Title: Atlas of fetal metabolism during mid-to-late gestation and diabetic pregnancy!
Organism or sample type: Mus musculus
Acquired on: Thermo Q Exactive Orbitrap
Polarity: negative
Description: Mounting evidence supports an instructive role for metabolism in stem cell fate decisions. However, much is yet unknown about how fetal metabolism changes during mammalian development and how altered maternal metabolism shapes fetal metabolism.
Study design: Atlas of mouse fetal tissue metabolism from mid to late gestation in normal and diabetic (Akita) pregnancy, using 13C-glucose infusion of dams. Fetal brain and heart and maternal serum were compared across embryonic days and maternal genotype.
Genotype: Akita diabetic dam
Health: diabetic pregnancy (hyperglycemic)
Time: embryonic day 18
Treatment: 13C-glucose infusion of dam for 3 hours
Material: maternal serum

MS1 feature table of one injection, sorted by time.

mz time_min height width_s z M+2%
230.1021 5.09 6.6e4 30 - -
336.0775 5.09 6.5e4 27 - -
203.1145 5.09 6.1e4 24 - -
286.0677 5.09 5.6e4 15 - -
154.0492 5.09 5.6e4 28 - -
285.0922 5.09 5.2e4 12 - -
203.0910 5.09 5.1e4 24 - -
253.0303 5.09 5.0e4 19 - -
182.0113 5.09 4.2e4 24 - -
137.0235 5.09 4.0e4 61 - -
142.0646 5.09 3.3e4 28 - -
365.1337 5.09 3.0e4 21 - -
146.9717 5.09 2.6e4 18 - -
364.0959 5.09 2.4e4 18 - -
126.9034 5.14 3.4e5 21 - -
102.0544 5.14 2.1e5 55 - -
387.1157 5.14 2.1e5 15 - -
136.0387 5.14 2.1e5 31 - -
425.1077 5.14 1.6e5 24 1 -
478.1675 5.14 8.9e4 12 - -
316.1152 5.14 8.7e4 46 - -
284.0141 5.14 7.0e4 15 - -
342.0962 5.14 6.9e4 15 - -
329.0645 5.14 6.6e4 18 - -
315.0378 5.14 5.9e4 18 - -
125.9892 5.14 5.6e4 24 - -
347.0638 5.14 5.1e4 15 - -
203.1572 5.14 5.1e4 34 - -
204.0787 5.14 3.4e4 46 - -
379.9908 5.14 3.0e4 43 - -
272.9712 5.14 3.0e4 12 - -
253.0851 5.14 2.3e4 27 - -
421.1098 5.19 3.2e5 18 1 30
344.0735 5.19 2.5e5 15 1 -
347.0166 5.19 1.7e5 24 - -
187.0596 5.19 1.2e5 36 - -
346.0798 5.19 1.1e5 21 - -
137.0340 5.19 1.1e5 30 - -
403.1105 5.19 1.0e5 15 - -
122.9741 5.19 9.8e4 77 - -
416.1421 5.19 8.6e4 15 - -
424.1201 5.19 8.4e4 18 - -
459.1730 5.19 6.3e4 24 - -
442.1125 5.19 6.0e4 12 - -
427.1295 5.19 5.9e4 18 - -
346.0895 5.19 5.5e4 24 - -
337.0795 5.19 4.7e4 15 - -
157.0601 5.19 4.6e4 33 - -
182.9735 5.19 3.6e4 109 - -
437.1672 5.19 3.2e4 12 - -
467.1159 5.19 3.2e4 12 - -
132.1013 5.19 3.1e4 24 - -
406.0890 5.19 3.1e4 12 - -
199.0682 5.24 4.0e5 21 - -
199.0286 5.24 3.0e5 33 - -
199.0456 5.24 2.8e5 30 - -
389.0839 5.24 2.5e5 18 - -
389.0475 5.24 1.4e5 18 - -
422.1421 5.24 1.0e5 27 - -
121.0490 5.24 1.0e5 30 - -
390.0782 5.24 8.4e4 30 - -
102.0181 5.24 8.0e4 43 - -
399.2913 5.24 7.0e4 27 - -
403.0120 5.24 5.6e4 15 - -
516.1588 5.24 5.5e4 21 - -
202.1184 5.24 5.2e4 30 - -
203.0534 5.24 4.9e4 33 - -
377.0838 5.24 4.5e4 49 - -
348.0953 5.24 4.4e4 21 - -
124.9859 5.24 4.3e4 15 - -
167.0335 5.24 4.1e4 30 - -
349.0890 5.24 3.5e4 33 - -
363.1045 5.24 3.4e4 34 - -
277.0139 5.24 2.9e4 18 - -
315.0015 5.24 2.9e4 24 - -
223.0601 5.24 2.5e4 27 - -
308.0786 5.24 2.4e4 43 - -
407.0666 5.29 4.4e5 24 1 11
259.1288 5.29 3.7e5 33 1 7
75.0072 5.29 3.6e5 43 - -
303.0100 5.29 2.7e5 40 - -
80.9727 5.29 1.7e5 18 - -
477.0577 5.29 1.4e5 15 - -
293.1132 5.29 1.4e5 30 1 -
503.0540 5.29 1.2e5 27 - -
78.9570 5.29 6.8e4 24 - -
190.0343 5.29 6.2e4 65 - -
158.0443 5.29 5.3e4 40 - -
716.2033 5.29 5.1e4 15 - -
131.0224 5.29 5.0e4 46 - -
637.0807 5.29 4.6e4 18 - -
376.0656 5.29 4.5e4 27 - -
166.0210 5.29 3.5e4 118 - -
536.1251 5.29 3.3e4 18 - -
99.7706 5.29 3.2e4 18 - -
203.0292 5.29 2.9e4 15 - -
325.1828 5.29 2.9e4 67 - -
581.0308 5.29 2.8e4 24 - -
459.0471 5.29 2.7e4 15 - -
738.1849 5.29 2.3e4 12 - -
246.9604 5.29 2.2e4 33 - -
317.0168 5.34 5.5e5 24 1 -
163.0596 5.34 4.5e5 43 1 -
242.0770 5.34 4.1e5 30 1 -
410.1237 5.34 3.8e5 43 1 -
621.1067 5.34 3.6e5 21 1 -
225.0327 5.34 1.4e5 36 - -
406.0704 5.34 1.2e5 24 - -
437.0365 5.34 7.8e4 30 - -
547.0606 5.34 7.7e4 24 - -
398.8690 5.34 7.4e4 18 - -
199.0187 5.34 7.3e4 33 - -
199.0568 5.34 6.8e4 33 - -
199.0504 5.34 6.7e4 43 - -
192.0317 5.34 6.6e4 52 - -
607.1106 5.34 6.0e4 21 - -
191.0074 5.34 5.9e4 21 - -
236.9921 5.34 5.6e4 40 - -
425.0773 5.34 5.2e4 18 - -
129.0904 5.34 4.3e4 134 - -
633.1732 5.34 3.9e4 109 - -
821.1505 5.34 3.2e4 15 - -
127.0384 5.34 2.9e4 64 - -
107.0486 5.34 2.7e4 102 - -
199.0056 5.39 5.0e5 30 1 -
199.1096 5.39 3.4e5 36 - -
198.9641 5.39 1.9e5 33 - -
610.1676 5.39 1.2e5 27 1 -
146.0805 5.39 1.2e5 34 - -
199.0538 5.39 9.2e4 37 - -
199.0960 5.39 8.1e4 52 - -
643.0885 5.39 7.9e4 24 - -
429.0481 5.39 7.3e4 30 - -
129.0014 5.39 6.1e4 24 - -
211.0709 5.39 3.9e4 30 - -
832.1936 5.39 3.2e4 15 - -
105.0541 5.39 2.8e4 121 - -
155.1061 5.39 2.7e4 31 - -
161.0075 5.39 2.6e4 33 - -
198.9609 5.44 4.2e5 27 - -
199.0639 5.44 2.9e5 21 - -
399.0490 5.44 2.0e5 24 - -
199.1136 5.44 1.6e5 30 - -
369.0591 5.44 1.6e5 28 - -
182.9360 5.44 1.5e5 55 - -
199.0767 5.44 1.1e5 15 - -
191.0444 5.44 9.8e4 15 - -
182.9546 5.44 9.7e4 55 - -
199.0156 5.44 8.2e4 24 - -
394.0724 5.44 8.0e4 27 - -
128.9787 5.44 7.2e4 34 - -
191.0264 5.44 7.1e4 28 - -
397.0829 5.44 6.7e4 24 - -
629.0927 5.44 6.7e4 24 - -
443.0449 5.44 5.9e4 34 - -
191.0909 5.44 5.5e4 43 - -
157.0239 5.44 5.4e4 43 - -
116.0735 5.44 4.9e4 34 - -
399.1597 5.44 4.3e4 15 - -
511.0398 5.44 4.0e4 30 - -
318.9304 5.44 3.1e4 21 - -
184.9847 5.44 2.8e4 12 - -
221.0182 5.50 4.3e5 43 1 -
171.0647 5.50 2.8e5 40 1 -
85.0279 5.50 2.6e5 40 - -
197.0384 5.50 2.4e5 37 - -
373.0998 5.50 1.7e5 24 1 -
116.0365 5.50 1.5e5 22 - -
391.0312 5.50 1.4e5 18 - -
134.0344 5.50 1.1e5 37 - -
199.0730 5.50 1.0e5 27 - -
116.0654 5.50 9.6e4 15 - -
398.0522 5.50 7.0e4 15 - -
386.0549 5.50 6.9e4 18 - -
116.0869 5.50 5.1e4 12 - -
146.0231 5.50 4.7e4 264 - -
116.0528 5.50 4.5e4 15 - -
116.0761 5.50 4.3e4 31 - -
152.9847 5.50 4.1e4 25 - -
390.0345 5.50 3.6e4 12 - -
171.0398 5.50 3.6e4 56 - -
389.0652 5.50 3.5e4 15 - -
184.9511 5.50 3.5e4 128 - -
127.0748 5.50 3.3e4 71 - -
261.0048 5.50 3.2e4 28 - -
224.0814 5.50 3.1e4 72 - -
287.0066 5.50 3.0e4 24 - -
217.0145 5.50 2.7e4 28 - -
241.1070 5.50 2.6e4 21 - -
267.0499 5.50 2.3e4 19 - -
194.0284 5.55 3.3e5 37 1 13
128.0700 5.55 2.4e5 28 - -
277.0236 5.55 2.2e5 28 - -
420.1258 5.55 2.1e5 46 1 -
190.9894 5.55 1.5e5 24 - -
99.0069 5.55 1.4e5 43 - -
191.0874 5.55 1.2e5 28 - -
265.0084 5.55 9.2e4 40 - -
373.0516 5.55 8.4e4 31 - -
465.0867 5.55 6.9e4 25 - -
